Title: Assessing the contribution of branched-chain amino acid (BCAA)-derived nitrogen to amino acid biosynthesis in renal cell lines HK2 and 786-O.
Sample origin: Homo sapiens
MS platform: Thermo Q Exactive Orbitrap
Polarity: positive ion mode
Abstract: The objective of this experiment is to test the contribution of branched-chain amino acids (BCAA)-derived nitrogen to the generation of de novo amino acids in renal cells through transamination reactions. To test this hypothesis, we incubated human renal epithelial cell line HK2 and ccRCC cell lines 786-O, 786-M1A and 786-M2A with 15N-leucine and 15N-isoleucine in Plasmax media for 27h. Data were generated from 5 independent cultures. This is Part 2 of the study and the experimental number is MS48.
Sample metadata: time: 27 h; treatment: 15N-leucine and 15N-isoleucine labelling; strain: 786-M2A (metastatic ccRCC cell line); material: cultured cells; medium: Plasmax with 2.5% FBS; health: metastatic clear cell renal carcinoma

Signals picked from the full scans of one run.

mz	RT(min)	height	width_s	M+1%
139.017	1.88	1.2e6	19	-
193.094	1.88	5.1e5	15	-
105.074	1.88	4.3e5	23	-
129.138	1.88	3.4e5	18	-
125.107	1.88	2.4e5	29	-
198.087	1.88	1.9e5	9	-
145.097	1.88	1.6e5	14	-
217.069	1.88	1.4e5	23	-
274.164	1.88	1.4e5	6	-
422.325	1.88	1.4e5	25	-
189.123	1.88	1.2e5	18	-
226.107	1.88	1.2e5	14	-
141.091	1.88	1.2e5	35	-
430.070	1.88	8.5e4	15	-
157.169	1.90	7.9e5	42	-
196.080	1.90	3.3e5	25	-
315.158	1.90	3.0e5	14	-
245.094	1.90	2.8e5	8	-
445.163	1.90	2.4e5	15	-
139.050	1.90	2.1e5	28	-
187.057	1.90	2.0e5	11	-
106.086	1.90	1.6e5	21	-
160.180	1.90	1.4e5	10	-
182.102	1.90	1.3e5	9	-
191.127	1.90	1.3e5	50	-
385.345	1.90	1.2e5	9	-
345.086	1.90	1.1e5	5	-
245.149	1.90	1.0e5	30	-
178.107	1.90	1.0e5	28	-
344.033	1.92	2.5e5	268	-
203.222	1.92	1.6e5	18	-
276.180	1.92	1.6e5	8	-
268.892	1.92	1.5e5	18	-
122.081	1.92	1.3e5	18	-
112.120	1.92	1.2e5	15	-
137.983	1.92	1.2e5	16	-
103.086	1.92	1.2e5	18	-
251.054	1.92	1.2e5	20	-
308.885	1.92	1.0e5	10	-
332.998	1.95	3.3e5	364	-
346.030	1.95	2.6e5	63	-
429.237	1.95	2.1e5	21	-
165.075	1.95	1.4e5	5	-
112.112	1.95	1.4e5	13	-
146.081	1.95	1.3e5	15	-
147.162	1.95	1.3e5	16	-
116.107	1.95	1.1e5	47	-
322.153	1.95	8.6e4	13	-
98.984	1.97	7.1e5	11	-
275.103	1.97	3.7e5	21	-
309.202	1.97	2.3e5	15	-
202.921	1.97	2.2e5	26	-
320.242	1.97	1.9e5	75	-
275.257	1.97	1.4e5	44	-
254.993	1.97	1.2e5	37	-
306.253	1.97	1.1e5	45	-
182.023	1.97	1.0e5	5	-
212.080	1.97	9.6e4	16	-
236.148	1.97	9.2e4	33	-
253.154	1.99	6.7e5	44	-
298.273	1.99	3.9e5	34	-
275.136	1.99	1.5e5	34	-
273.090	2.03	2.9e5	28	-
322.271	2.03	1.1e5	25	-
128.143	2.03	8.6e4	19	-
282.278	2.05	3.5e5	35	25
280.262	2.05	1.1e5	24	-
221.138	2.05	1.1e5	62	-
122.090	2.05	8.6e4	19	-
151.096	2.07	7.3e5	55	-
219.112	2.07	2.1e5	25	-
110.060	2.07	1.7e5	33	-
286.273	2.07	1.1e5	16	-
114.127	2.07	9.6e4	34	-
272.257	2.09	1.6e5	44	-
229.060	2.11	1.9e5	16	-
115.123	2.11	1.5e5	35	-
212.105	2.11	1.4e5	18	-
104.107	2.11	1.3e5	36	-
335.024	2.11	1.2e5	16	-
98.984	2.13	6.2e5	8	-
208.133	2.13	1.6e5	30	-
299.092	2.15	1.9e5	14	-
298.096	2.18	7.9e5	11	-
269.052	2.18	1.3e5	18	-
332.330	2.18	1.2e5	14	-
181.107	2.18	1.0e5	15	-
271.074	2.18	9.4e4	13	-
112.120	2.18	8.6e4	25	-
342.372	2.18	8.5e4	14	-
231.072	2.20	1.2e5	15	-
333.188	2.20	9.6e4	29	-
253.053	2.20	9.5e4	8	-
168.945	2.22	2.1e5	47	-
167.092	2.22	2.0e5	13	-
144.927	2.22	1.3e5	44	-
274.909	2.24	2.4e5	43	-
340.881	2.24	1.0e5	34	-
250.987	2.28	1.1e5	40	-
98.984	2.30	5.9e5	8	-
